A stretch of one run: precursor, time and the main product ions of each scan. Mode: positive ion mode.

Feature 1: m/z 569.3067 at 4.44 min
525.262 = 136, 481.238 = 152, 437.214 = 109, 393.190 = 83, 349.167 = 64, 177.104 = 345, 155.063 = 100, 137.054 = 101, 133.080 = 999, 131.064 = 69, 113.055 = 77, 111.039 = 101, 89.055 = 734, 87.040 = 159

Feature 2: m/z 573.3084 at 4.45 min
569.285 = 170, 525.261 = 236, 481.238 = 228, 437.215 = 174, 393.190 = 117, 349.166 = 90, 177.104 = 339, 155.063 = 114, 137.054 = 89, 133.080 = 999, 113.054 = 76, 111.039 = 100, 89.056 = 747, 87.040 = 197

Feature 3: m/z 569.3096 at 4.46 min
525.263 = 123, 481.239 = 115, 437.216 = 84, 177.105 = 325, 155.064 = 103, 137.054 = 114, 134.084 = 76, 133.080 = 999, 131.064 = 72, 113.055 = 85, 111.039 = 102, 95.045 = 64, 89.056 = 788, 87.040 = 212

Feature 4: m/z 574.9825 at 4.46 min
569.288 = 179, 525.263 = 215, 481.240 = 218, 437.215 = 186, 393.191 = 131, 349.169 = 83, 305.143 = 81, 177.105 = 352, 155.064 = 104, 137.054 = 91, 133.080 = 999, 111.039 = 86, 89.056 = 738, 87.041 = 177

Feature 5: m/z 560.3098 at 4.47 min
525.264 = 190, 481.240 = 202, 437.215 = 150, 393.192 = 94, 349.169 = 77, 177.105 = 298, 155.064 = 110, 137.054 = 104, 133.080 = 999, 131.064 = 82, 113.055 = 75, 111.040 = 89, 89.056 = 851, 87.040 = 174

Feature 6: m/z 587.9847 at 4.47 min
569.288 = 187, 525.263 = 224, 481.239 = 225, 437.215 = 159, 393.191 = 117, 349.168 = 95, 177.105 = 366, 155.064 = 87, 137.054 = 86, 134.083 = 79, 133.080 = 999, 111.039 = 86, 89.056 = 669, 87.040 = 158

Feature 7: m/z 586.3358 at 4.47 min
569.288 = 122, 525.264 = 159, 481.239 = 137, 437.215 = 103, 393.192 = 85, 177.105 = 332, 155.064 = 111, 137.054 = 99, 134.084 = 72, 133.080 = 999, 113.055 = 82, 111.039 = 80, 89.056 = 723, 87.040 = 167

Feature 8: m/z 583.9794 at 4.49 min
569.281 = 99, 525.258 = 116, 481.235 = 96, 437.210 = 87, 177.103 = 338, 155.062 = 99, 137.053 = 88, 134.082 = 81, 133.079 = 999, 131.064 = 64, 113.054 = 82, 111.038 = 83, 89.055 = 784, 87.039 = 213

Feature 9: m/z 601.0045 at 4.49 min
569.281 = 149, 525.259 = 185, 481.235 = 172, 437.211 = 138, 393.188 = 101, 349.165 = 77, 221.127 = 73, 177.103 = 367, 155.062 = 104, 137.053 = 87, 133.079 = 999, 111.038 = 75, 89.055 = 657, 87.040 = 168

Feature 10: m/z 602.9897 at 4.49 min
569.281 = 199, 525.258 = 231, 481.235 = 196, 437.212 = 155, 393.188 = 131, 349.164 = 90, 221.127 = 75, 177.103 = 424, 155.063 = 89, 137.053 = 82, 133.079 = 999, 131.063 = 77, 89.055 = 703, 87.040 = 172

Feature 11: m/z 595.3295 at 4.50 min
569.280 = 119, 525.259 = 137, 481.236 = 125, 437.209 = 103, 393.187 = 80, 177.103 = 350, 155.063 = 105, 137.052 = 86, 134.082 = 72, 133.079 = 999, 113.054 = 80, 111.038 = 98, 89.055 = 699, 87.039 = 192

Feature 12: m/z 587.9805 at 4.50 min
569.283 = 138, 525.258 = 133, 481.234 = 145, 437.210 = 111, 393.187 = 88, 177.103 = 422, 155.063 = 87, 137.052 = 90, 134.083 = 78, 133.079 = 999, 131.063 = 91, 113.054 = 94, 89.055 = 784, 87.039 = 181

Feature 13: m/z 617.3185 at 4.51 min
613.296 = 136, 569.273 = 205, 525.249 = 215, 481.228 = 206, 437.204 = 151, 393.182 = 97, 349.158 = 85, 177.100 = 358, 155.060 = 88, 137.051 = 97, 134.080 = 79, 133.077 = 999, 89.053 = 739, 87.038 = 157

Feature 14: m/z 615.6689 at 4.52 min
613.296 = 130, 569.273 = 144, 525.250 = 172, 481.227 = 162, 437.204 = 101, 393.182 = 88, 177.100 = 393, 155.060 = 97, 137.050 = 79, 134.080 = 89, 133.077 = 999, 131.062 = 76, 89.053 = 676, 87.038 = 180

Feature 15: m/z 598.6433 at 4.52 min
569.273 = 76, 525.249 = 89, 481.229 = 74, 177.100 = 329, 175.085 = 61, 155.060 = 79, 137.050 = 85, 134.080 = 58, 133.077 = 999, 131.061 = 79, 113.052 = 76, 111.037 = 70, 89.053 = 680, 87.038 = 173

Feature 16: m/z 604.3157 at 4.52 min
569.272 = 204, 525.248 = 198, 481.227 = 195, 437.204 = 143, 393.180 = 117, 349.160 = 78, 239.131 = 70, 177.100 = 390, 155.060 = 72, 137.051 = 77, 133.077 = 999, 113.051 = 86, 89.053 = 718, 87.038 = 203

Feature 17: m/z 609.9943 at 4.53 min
569.274 = 106, 525.251 = 107, 481.229 = 122, 437.204 = 82, 221.124 = 72, 177.100 = 382, 155.060 = 93, 137.050 = 81, 133.077 = 999, 131.061 = 72, 113.051 = 86, 111.036 = 91, 89.053 = 779, 87.038 = 185

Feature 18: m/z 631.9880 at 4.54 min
613.290 = 139, 569.268 = 189, 525.244 = 184, 481.222 = 161, 437.200 = 127, 393.178 = 102, 221.122 = 87, 177.099 = 391, 155.058 = 87, 137.049 = 94, 133.076 = 999, 131.060 = 86, 89.053 = 709, 87.037 = 163

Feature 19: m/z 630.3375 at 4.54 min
613.288 = 110, 569.267 = 139, 525.245 = 146, 481.223 = 123, 437.202 = 88, 393.179 = 95, 221.122 = 73, 177.099 = 386, 155.058 = 85, 133.076 = 999, 113.051 = 73, 111.035 = 78, 89.053 = 705, 87.037 = 151

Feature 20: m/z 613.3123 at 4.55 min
569.267 = 113, 525.245 = 135, 481.222 = 95, 437.202 = 86, 177.099 = 385, 155.059 = 80, 137.049 = 100, 134.079 = 70, 133.076 = 999, 131.060 = 87, 113.051 = 102, 111.035 = 78, 89.052 = 692, 87.037 = 199

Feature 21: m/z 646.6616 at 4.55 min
613.290 = 154, 569.267 = 199, 525.245 = 213, 481.223 = 149, 437.199 = 141, 393.177 = 100, 349.155 = 81, 221.121 = 83, 177.099 = 408, 155.059 = 84, 133.076 = 999, 113.051 = 82, 89.053 = 714, 87.037 = 174

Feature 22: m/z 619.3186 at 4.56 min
613.289 = 121, 569.266 = 226, 539.961 = 105, 525.244 = 208, 481.223 = 193, 437.200 = 133, 393.178 = 121, 349.156 = 107, 177.099 = 353, 137.050 = 114, 133.076 = 999, 111.035 = 94, 89.053 = 719, 87.038 = 151

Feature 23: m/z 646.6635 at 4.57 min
613.291 = 158, 569.269 = 210, 525.245 = 185, 481.224 = 150, 437.201 = 106, 393.180 = 84, 349.156 = 81, 177.099 = 408, 137.050 = 88, 134.079 = 78, 133.076 = 999, 131.060 = 80, 89.053 = 743, 87.037 = 221

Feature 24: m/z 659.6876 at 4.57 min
657.314 = 95, 613.291 = 173, 569.268 = 187, 525.246 = 195, 481.225 = 131, 437.201 = 107, 393.179 = 83, 177.099 = 420, 155.059 = 80, 134.079 = 83, 133.076 = 999, 131.060 = 83, 89.053 = 661, 87.037 = 138

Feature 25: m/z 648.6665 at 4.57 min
613.289 = 182, 569.269 = 270, 525.248 = 241, 481.225 = 212, 437.201 = 182, 393.179 = 126, 349.156 = 127, 283.154 = 95, 221.122 = 90, 177.099 = 416, 155.059 = 94, 133.076 = 999, 89.053 = 716, 87.037 = 176

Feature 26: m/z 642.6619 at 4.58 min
613.291 = 87, 569.267 = 104, 525.247 = 125, 481.225 = 105, 283.154 = 78, 177.099 = 376, 175.083 = 88, 155.058 = 85, 134.079 = 77, 133.076 = 999, 131.060 = 92, 113.051 = 83, 89.053 = 677, 87.037 = 145

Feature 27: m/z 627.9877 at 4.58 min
613.294 = 79, 569.269 = 120, 525.247 = 157, 481.222 = 120, 437.205 = 99, 349.155 = 96, 177.099 = 348, 175.083 = 88, 155.059 = 81, 137.049 = 73, 133.076 = 999, 113.051 = 72, 89.053 = 630, 87.037 = 182

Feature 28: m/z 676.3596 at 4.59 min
657.326 = 105, 613.302 = 162, 569.280 = 162, 525.255 = 167, 481.231 = 137, 437.210 = 108, 393.185 = 109, 177.102 = 386, 155.062 = 89, 137.051 = 76, 133.078 = 999, 131.063 = 89, 89.054 = 767, 87.039 = 193

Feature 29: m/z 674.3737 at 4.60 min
613.303 = 121, 569.281 = 175, 525.257 = 163, 481.233 = 145, 437.211 = 126, 393.185 = 89, 221.126 = 86, 177.102 = 391, 155.063 = 87, 134.081 = 75, 133.079 = 999, 131.063 = 72, 89.054 = 614, 87.039 = 154

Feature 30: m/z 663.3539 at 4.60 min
657.323 = 134, 613.303 = 157, 569.280 = 222, 525.256 = 224, 481.232 = 187, 437.209 = 161, 393.186 = 151, 349.163 = 96, 177.102 = 444, 133.078 = 999, 131.063 = 95, 113.053 = 101, 89.055 = 624, 87.039 = 193

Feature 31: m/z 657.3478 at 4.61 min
613.303 = 102, 569.281 = 146, 525.257 = 169, 481.234 = 137, 437.209 = 136, 393.185 = 80, 239.135 = 74, 177.102 = 338, 175.087 = 75, 155.062 = 79, 133.078 = 999, 131.063 = 83, 89.055 = 562, 87.039 = 169

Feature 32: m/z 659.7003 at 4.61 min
657.327 = 108, 613.301 = 135, 569.280 = 184, 525.256 = 184, 481.233 = 144, 437.211 = 112, 393.186 = 117, 349.162 = 84, 177.102 = 409, 133.078 = 999, 131.063 = 86, 111.038 = 98, 89.054 = 725, 87.039 = 184

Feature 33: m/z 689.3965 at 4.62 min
657.341 = 92, 613.315 = 126, 569.291 = 150, 525.264 = 141, 481.244 = 115, 437.217 = 104, 349.170 = 78, 221.130 = 83, 177.106 = 440, 175.090 = 82, 133.081 = 999, 111.039 = 80, 89.056 = 700, 87.040 = 208

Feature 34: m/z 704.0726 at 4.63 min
701.362 = 87, 657.337 = 104, 613.314 = 110, 569.290 = 148, 525.265 = 139, 481.243 = 163, 437.219 = 92, 221.130 = 98, 177.105 = 378, 134.084 = 86, 133.081 = 999, 131.065 = 86, 89.056 = 664, 87.041 = 122

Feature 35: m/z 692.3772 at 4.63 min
657.340 = 121, 613.317 = 181, 569.288 = 183, 525.266 = 217, 481.241 = 172, 437.218 = 159, 393.194 = 122, 349.171 = 83, 221.129 = 80, 177.105 = 366, 133.081 = 999, 111.040 = 81, 89.056 = 567, 87.040 = 179

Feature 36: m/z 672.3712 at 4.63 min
657.338 = 85, 613.314 = 111, 569.291 = 140, 525.265 = 175, 481.242 = 195, 437.219 = 139, 393.192 = 100, 177.106 = 447, 155.065 = 118, 137.055 = 92, 133.081 = 999, 111.040 = 99, 89.056 = 748, 87.040 = 209

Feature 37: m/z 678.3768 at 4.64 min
613.316 = 114, 569.290 = 151, 525.264 = 156, 481.244 = 162, 437.219 = 97, 393.194 = 123, 349.169 = 85, 305.146 = 88, 283.163 = 83, 177.106 = 345, 175.091 = 84, 133.081 = 999, 89.057 = 572, 87.041 = 190

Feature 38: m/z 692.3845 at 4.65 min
613.317 = 148, 569.293 = 175, 525.267 = 151, 481.245 = 208, 437.220 = 148, 393.197 = 123, 349.172 = 96, 239.142 = 85, 221.131 = 95, 177.106 = 407, 133.082 = 999, 131.066 = 100, 89.056 = 641, 87.041 = 191

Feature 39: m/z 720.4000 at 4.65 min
657.339 = 87, 613.315 = 120, 569.292 = 109, 525.267 = 140, 481.244 = 122, 437.221 = 85, 177.107 = 417, 175.091 = 97, 155.065 = 97, 134.086 = 93, 133.082 = 999, 131.066 = 77, 89.057 = 553, 87.041 = 157

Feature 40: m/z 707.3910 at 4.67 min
657.339 = 125, 613.320 = 132, 569.296 = 173, 525.270 = 170, 481.245 = 162, 437.219 = 158, 393.194 = 117, 349.171 = 102, 305.146 = 99, 177.106 = 442, 133.081 = 999, 131.066 = 99, 89.057 = 605, 87.041 = 173

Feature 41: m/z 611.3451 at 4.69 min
609.296 = 142, 569.300 = 84, 525.273 = 93, 481.249 = 85, 305.150 = 74, 221.134 = 80, 177.109 = 365, 155.068 = 122, 144.076 = 131, 133.083 = 999, 124.079 = 107, 111.041 = 107, 89.058 = 648, 87.042 = 187

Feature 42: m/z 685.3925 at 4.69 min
525.278 = 122, 481.249 = 119, 437.225 = 108, 393.202 = 106, 195.119 = 79, 177.109 = 377, 155.066 = 89, 137.058 = 113, 133.083 = 999, 131.069 = 85, 111.042 = 132, 95.046 = 81, 89.058 = 656, 87.042 = 137

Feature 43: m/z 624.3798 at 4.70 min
622.022 = 999, 558.008 = 40, 539.999 = 108, 477.985 = 44, 221.138 = 32, 177.111 = 151, 166.091 = 36, 155.070 = 45, 144.077 = 39, 133.085 = 339, 111.044 = 41, 99.044 = 39, 89.059 = 217, 87.043 = 71

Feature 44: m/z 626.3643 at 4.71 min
623.027 = 216, 481.261 = 94, 221.137 = 94, 177.112 = 379, 166.091 = 99, 155.069 = 110, 144.078 = 113, 133.085 = 999, 131.069 = 100, 111.043 = 93, 102.067 = 102, 99.043 = 124, 89.059 = 621, 87.043 = 149

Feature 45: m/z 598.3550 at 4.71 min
569.307 = 155, 525.286 = 129, 481.257 = 148, 221.138 = 122, 177.111 = 499, 175.094 = 104, 155.071 = 85, 137.059 = 111, 133.085 = 999, 131.069 = 102, 102.067 = 120, 89.059 = 800, 87.044 = 177, 80.053 = 78

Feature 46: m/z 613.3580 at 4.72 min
611.314 = 78, 569.309 = 131, 525.282 = 111, 221.137 = 117, 177.111 = 422, 166.091 = 87, 146.094 = 103, 144.077 = 170, 133.085 = 999, 124.080 = 78, 111.043 = 88, 102.068 = 100, 89.059 = 574, 87.043 = 143

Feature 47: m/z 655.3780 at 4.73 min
653.330 = 88, 349.182 = 72, 221.136 = 110, 177.111 = 458, 166.090 = 83, 155.070 = 124, 144.075 = 111, 134.089 = 75, 133.085 = 999, 131.070 = 73, 111.043 = 116, 99.042 = 93, 89.059 = 599, 87.043 = 169

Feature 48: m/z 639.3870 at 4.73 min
569.306 = 85, 221.138 = 91, 177.111 = 408, 166.090 = 92, 155.069 = 129, 144.076 = 176, 137.060 = 83, 133.085 = 999, 124.080 = 125, 122.064 = 96, 111.043 = 138, 99.042 = 91, 89.059 = 652, 87.043 = 239

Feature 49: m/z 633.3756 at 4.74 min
569.307 = 99, 481.258 = 92, 393.203 = 86, 239.149 = 87, 221.137 = 106, 177.111 = 502, 175.097 = 111, 166.089 = 97, 133.085 = 999, 111.043 = 105, 102.066 = 90, 99.043 = 109, 89.059 = 637, 87.044 = 215

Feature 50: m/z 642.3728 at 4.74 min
481.259 = 74, 437.232 = 79, 221.138 = 123, 177.111 = 470, 166.089 = 93, 155.069 = 96, 144.077 = 134, 133.085 = 999, 131.070 = 86, 124.080 = 123, 111.043 = 120, 102.067 = 88, 89.059 = 555, 87.044 = 170

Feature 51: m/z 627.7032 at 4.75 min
613.336 = 106, 525.281 = 96, 481.258 = 64, 221.135 = 83, 177.111 = 404, 166.089 = 78, 155.098 = 93, 144.076 = 105, 134.089 = 65, 133.085 = 999, 124.079 = 96, 102.067 = 96, 89.059 = 564, 87.042 = 117

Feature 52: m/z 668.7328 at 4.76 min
393.199 = 83, 177.110 = 482, 166.089 = 111, 155.097 = 90, 155.068 = 108, 144.076 = 164, 133.084 = 999, 131.068 = 89, 124.079 = 119, 111.042 = 116, 102.066 = 113, 99.042 = 118, 89.058 = 597, 87.042 = 217

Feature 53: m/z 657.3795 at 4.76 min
525.280 = 99, 221.134 = 93, 177.109 = 467, 166.088 = 118, 155.068 = 94, 146.091 = 82, 144.076 = 215, 133.084 = 999, 131.068 = 86, 111.042 = 97, 102.066 = 128, 99.042 = 79, 89.058 = 659, 87.043 = 151

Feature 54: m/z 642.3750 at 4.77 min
613.324 = 79, 569.308 = 89, 525.278 = 79, 481.252 = 97, 221.134 = 94, 177.109 = 519, 166.088 = 84, 144.076 = 140, 133.084 = 999, 124.080 = 99, 115.074 = 89, 102.066 = 91, 89.059 = 561, 87.043 = 165

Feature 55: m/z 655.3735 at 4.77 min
653.324 = 116, 221.133 = 132, 177.110 = 528, 166.088 = 101, 155.098 = 116, 146.093 = 112, 144.076 = 164, 134.088 = 89, 133.084 = 999, 124.080 = 168, 111.042 = 121, 102.066 = 137, 89.058 = 589, 87.042 = 159

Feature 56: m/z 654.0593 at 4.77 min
481.251 = 89, 437.228 = 79, 221.135 = 97, 177.110 = 402, 166.088 = 85, 155.098 = 85, 146.094 = 86, 144.077 = 80, 133.084 = 999, 124.080 = 94, 102.066 = 112, 89.058 = 621, 87.043 = 182, 80.053 = 87

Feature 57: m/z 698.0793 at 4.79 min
283.170 = 84, 221.134 = 135, 177.108 = 505, 166.086 = 136, 155.096 = 81, 155.068 = 168, 146.092 = 89, 144.075 = 126, 133.084 = 999, 131.068 = 94, 124.078 = 84, 111.042 = 104, 89.058 = 566, 87.042 = 160

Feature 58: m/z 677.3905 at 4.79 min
437.226 = 107, 349.175 = 95, 221.135 = 128, 177.109 = 463, 155.096 = 116, 155.068 = 117, 144.074 = 167, 137.058 = 93, 133.083 = 999, 131.069 = 100, 124.077 = 104, 111.043 = 101, 89.058 = 754, 87.043 = 243

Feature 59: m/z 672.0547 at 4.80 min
221.132 = 160, 188.099 = 75, 177.109 = 504, 166.087 = 92, 155.098 = 101, 146.091 = 75, 144.074 = 148, 134.087 = 75, 133.083 = 999, 131.067 = 81, 124.079 = 91, 102.066 = 159, 89.058 = 663, 87.042 = 155

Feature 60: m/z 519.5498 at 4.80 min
221.132 = 129, 177.109 = 377, 166.088 = 190, 155.068 = 112, 144.075 = 179, 133.083 = 999, 124.079 = 229, 102.065 = 198, 99.042 = 161, 89.058 = 868, 87.042 = 175, 83.048 = 118, 80.053 = 137, 73.028 = 127

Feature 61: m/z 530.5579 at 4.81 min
221.134 = 156, 177.108 = 396, 144.075 = 184, 133.083 = 999, 131.069 = 98, 124.078 = 158, 122.064 = 107, 111.042 = 148, 102.066 = 167, 99.042 = 130, 89.058 = 880, 87.042 = 299, 80.052 = 113, 73.028 = 123

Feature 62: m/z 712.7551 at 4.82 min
221.134 = 86, 177.109 = 466, 175.093 = 79, 166.087 = 119, 155.097 = 83, 155.068 = 98, 144.076 = 136, 133.083 = 999, 124.079 = 102, 111.041 = 92, 102.066 = 116, 99.042 = 92, 89.058 = 525, 87.042 = 186

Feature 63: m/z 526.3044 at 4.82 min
221.133 = 141, 177.108 = 401, 147.037 = 98, 146.090 = 147, 144.074 = 145, 133.083 = 999, 124.078 = 237, 122.062 = 95, 111.043 = 103, 102.065 = 367, 89.058 = 903, 87.042 = 235, 80.053 = 94, 73.029 = 90

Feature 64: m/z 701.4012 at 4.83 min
221.134 = 131, 177.108 = 497, 175.093 = 77, 166.088 = 129, 155.096 = 91, 155.068 = 78, 146.092 = 74, 144.076 = 114, 134.087 = 76, 133.083 = 999, 124.079 = 117, 102.065 = 125, 89.058 = 546, 87.043 = 146

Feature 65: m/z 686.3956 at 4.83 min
221.132 = 131, 199.123 = 64, 177.109 = 435, 166.087 = 67, 146.091 = 107, 144.074 = 95, 133.083 = 999, 131.067 = 80, 124.078 = 134, 113.058 = 62, 111.041 = 85, 102.066 = 88, 89.057 = 678, 87.043 = 96

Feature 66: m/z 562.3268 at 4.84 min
221.134 = 120, 177.109 = 407, 166.088 = 131, 155.067 = 92, 144.075 = 238, 133.083 = 999, 124.078 = 142, 122.063 = 115, 111.040 = 108, 102.066 = 112, 99.042 = 131, 89.058 = 617, 87.042 = 202, 73.027 = 85

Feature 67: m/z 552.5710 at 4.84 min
221.134 = 94, 177.109 = 479, 166.088 = 127, 155.068 = 92, 146.092 = 116, 144.076 = 168, 133.084 = 999, 124.079 = 182, 122.062 = 80, 102.066 = 185, 99.042 = 79, 89.058 = 731, 87.043 = 185, 73.027 = 113

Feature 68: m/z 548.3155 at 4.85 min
221.135 = 119, 177.109 = 421, 166.087 = 100, 155.096 = 98, 146.092 = 141, 144.074 = 143, 133.083 = 999, 124.079 = 302, 122.062 = 118, 111.041 = 105, 102.065 = 213, 89.058 = 710, 87.043 = 291, 80.052 = 134

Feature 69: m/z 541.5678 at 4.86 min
221.134 = 96, 177.109 = 411, 166.088 = 101, 155.096 = 71, 146.090 = 114, 144.074 = 179, 133.084 = 999, 124.078 = 275, 111.041 = 161, 102.066 = 213, 89.058 = 768, 87.042 = 153, 80.053 = 98, 73.028 = 136

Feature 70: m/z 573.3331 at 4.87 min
221.134 = 139, 177.109 = 509, 166.088 = 150, 144.075 = 233, 133.084 = 999, 124.079 = 243, 122.062 = 141, 111.042 = 133, 102.066 = 241, 99.042 = 166, 89.058 = 799, 87.042 = 242, 80.053 = 106, 73.027 = 123

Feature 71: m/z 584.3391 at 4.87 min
221.136 = 109, 177.109 = 485, 166.088 = 134, 155.096 = 88, 155.069 = 82, 144.075 = 192, 133.083 = 999, 124.078 = 134, 122.063 = 105, 111.042 = 118, 102.066 = 155, 99.042 = 122, 89.058 = 540, 87.042 = 175

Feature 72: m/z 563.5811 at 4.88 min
221.135 = 83, 177.109 = 524, 175.092 = 75, 166.087 = 146, 155.097 = 90, 146.092 = 145, 144.076 = 178, 133.083 = 999, 124.079 = 167, 102.066 = 194, 89.058 = 640, 87.042 = 176, 80.053 = 117, 73.028 = 84

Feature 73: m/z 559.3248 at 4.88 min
221.135 = 86, 177.109 = 542, 166.088 = 101, 155.097 = 110, 146.091 = 125, 144.074 = 108, 133.083 = 999, 131.068 = 80, 124.079 = 266, 102.066 = 227, 89.058 = 691, 87.042 = 185, 80.053 = 92, 73.027 = 159

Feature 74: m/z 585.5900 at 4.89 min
221.135 = 104, 177.109 = 466, 166.089 = 107, 146.092 = 110, 144.075 = 173, 133.083 = 999, 124.079 = 166, 122.064 = 107, 102.065 = 241, 99.042 = 92, 89.058 = 709, 87.042 = 210, 80.053 = 93, 73.027 = 106

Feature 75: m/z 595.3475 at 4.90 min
221.135 = 136, 177.109 = 482, 166.088 = 149, 146.092 = 124, 144.075 = 206, 133.084 = 999, 131.067 = 90, 124.079 = 228, 122.063 = 126, 111.042 = 103, 102.066 = 196, 99.042 = 112, 89.058 = 725, 87.042 = 184

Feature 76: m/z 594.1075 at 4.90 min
221.135 = 105, 177.109 = 470, 166.088 = 123, 146.092 = 86, 144.075 = 202, 133.083 = 999, 131.068 = 106, 124.078 = 218, 122.062 = 103, 111.041 = 95, 102.066 = 163, 99.042 = 79, 89.058 = 638, 87.042 = 167

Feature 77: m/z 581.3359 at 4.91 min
221.134 = 80, 177.109 = 364, 175.093 = 86, 166.086 = 103, 155.097 = 117, 146.092 = 144, 144.075 = 142, 133.084 = 999, 124.079 = 274, 102.066 = 287, 89.058 = 672, 87.041 = 114, 80.053 = 91, 73.027 = 88

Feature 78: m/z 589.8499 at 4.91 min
221.134 = 116, 177.110 = 421, 166.090 = 104, 155.096 = 114, 146.092 = 115, 144.076 = 188, 133.084 = 999, 124.079 = 258, 111.042 = 87, 102.066 = 234, 89.058 = 660, 87.043 = 206, 80.053 = 96, 73.027 = 113

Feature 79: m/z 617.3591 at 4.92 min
221.135 = 124, 177.109 = 414, 166.088 = 125, 155.067 = 139, 146.092 = 105, 144.076 = 231, 133.084 = 999, 131.068 = 103, 124.079 = 233, 122.062 = 104, 111.042 = 119, 102.066 = 142, 89.058 = 748, 87.042 = 192

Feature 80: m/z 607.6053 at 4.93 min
221.134 = 126, 177.109 = 490, 175.093 = 90, 166.088 = 158, 155.096 = 122, 146.091 = 129, 144.076 = 261, 133.084 = 999, 124.079 = 193, 122.064 = 91, 102.066 = 191, 89.058 = 709, 87.042 = 144, 73.027 = 97

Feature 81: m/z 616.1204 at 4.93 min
229.141 = 80, 221.134 = 112, 177.109 = 448, 166.088 = 127, 146.091 = 91, 144.075 = 204, 133.083 = 999, 124.079 = 185, 111.042 = 93, 102.065 = 179, 99.042 = 91, 89.058 = 593, 87.042 = 138, 80.053 = 77

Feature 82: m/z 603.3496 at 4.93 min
221.134 = 130, 177.109 = 584, 175.092 = 111, 166.088 = 91, 155.097 = 122, 146.092 = 88, 144.075 = 141, 133.084 = 999, 131.068 = 102, 124.079 = 279, 102.066 = 255, 89.058 = 721, 87.042 = 227, 80.053 = 119

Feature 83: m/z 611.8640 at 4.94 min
177.110 = 329, 175.092 = 75, 166.089 = 118, 155.097 = 92, 155.067 = 81, 146.091 = 85, 144.075 = 169, 133.083 = 999, 124.078 = 177, 102.066 = 155, 89.058 = 625, 87.042 = 124, 80.054 = 71, 73.027 = 83

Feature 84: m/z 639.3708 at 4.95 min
221.134 = 122, 177.108 = 455, 175.094 = 101, 166.088 = 107, 155.097 = 121, 146.091 = 111, 144.075 = 235, 133.083 = 999, 124.078 = 193, 122.061 = 101, 102.066 = 233, 89.058 = 699, 87.042 = 212, 73.027 = 102

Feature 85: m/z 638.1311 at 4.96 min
221.134 = 91, 177.109 = 376, 166.086 = 80, 155.097 = 87, 146.091 = 148, 144.075 = 139, 133.083 = 999, 124.078 = 203, 122.061 = 124, 111.042 = 119, 102.066 = 160, 89.058 = 674, 87.043 = 250, 80.054 = 88

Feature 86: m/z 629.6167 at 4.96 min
221.136 = 141, 177.110 = 442, 166.087 = 105, 155.096 = 139, 146.092 = 179, 144.075 = 140, 133.083 = 999, 131.068 = 104, 124.079 = 265, 102.065 = 172, 99.042 = 88, 89.058 = 768, 87.042 = 194, 73.026 = 91

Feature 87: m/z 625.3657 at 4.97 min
623.015 = 289, 622.012 = 999, 558.001 = 49, 539.992 = 121, 477.977 = 41, 475.981 = 33, 177.109 = 145, 155.099 = 39, 133.083 = 254, 124.079 = 67, 102.066 = 46, 89.058 = 153, 87.041 = 36, 80.053 = 31

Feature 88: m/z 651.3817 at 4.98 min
243.119 = 82, 221.135 = 126, 177.109 = 571, 155.096 = 111, 155.067 = 82, 146.092 = 121, 133.083 = 999, 131.069 = 105, 124.079 = 183, 122.061 = 74, 111.042 = 90, 102.065 = 186, 89.058 = 554, 87.043 = 179

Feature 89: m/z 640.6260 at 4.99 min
525.273 = 100, 221.134 = 141, 177.109 = 593, 166.086 = 102, 155.097 = 100, 146.092 = 222, 133.083 = 999, 131.068 = 105, 124.079 = 156, 111.042 = 96, 102.066 = 216, 89.058 = 534, 87.041 = 157, 73.028 = 163

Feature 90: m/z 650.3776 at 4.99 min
221.136 = 145, 177.109 = 606, 166.088 = 106, 155.096 = 130, 146.090 = 166, 144.075 = 196, 133.084 = 999, 131.067 = 94, 124.078 = 225, 102.065 = 178, 89.058 = 476, 87.042 = 319, 80.053 = 163, 73.028 = 96

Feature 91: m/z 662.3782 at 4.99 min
221.134 = 159, 177.110 = 384, 166.089 = 114, 155.096 = 127, 155.069 = 119, 146.091 = 92, 133.084 = 999, 124.079 = 200, 122.062 = 90, 102.066 = 140, 89.057 = 396, 87.042 = 92, 80.052 = 122, 73.027 = 118

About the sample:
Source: Leptospira
Instrument: maXis
Preparation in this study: Leptospira cultures in EMJH or MM extracted from different culture volumes; C18 reversed-phase UHPLC, Bruker maXis Impact, positive-mode LC-MS/MS.
Extract: 10 mL culture volume extracted
Medium: minimal medium (MM)
Method: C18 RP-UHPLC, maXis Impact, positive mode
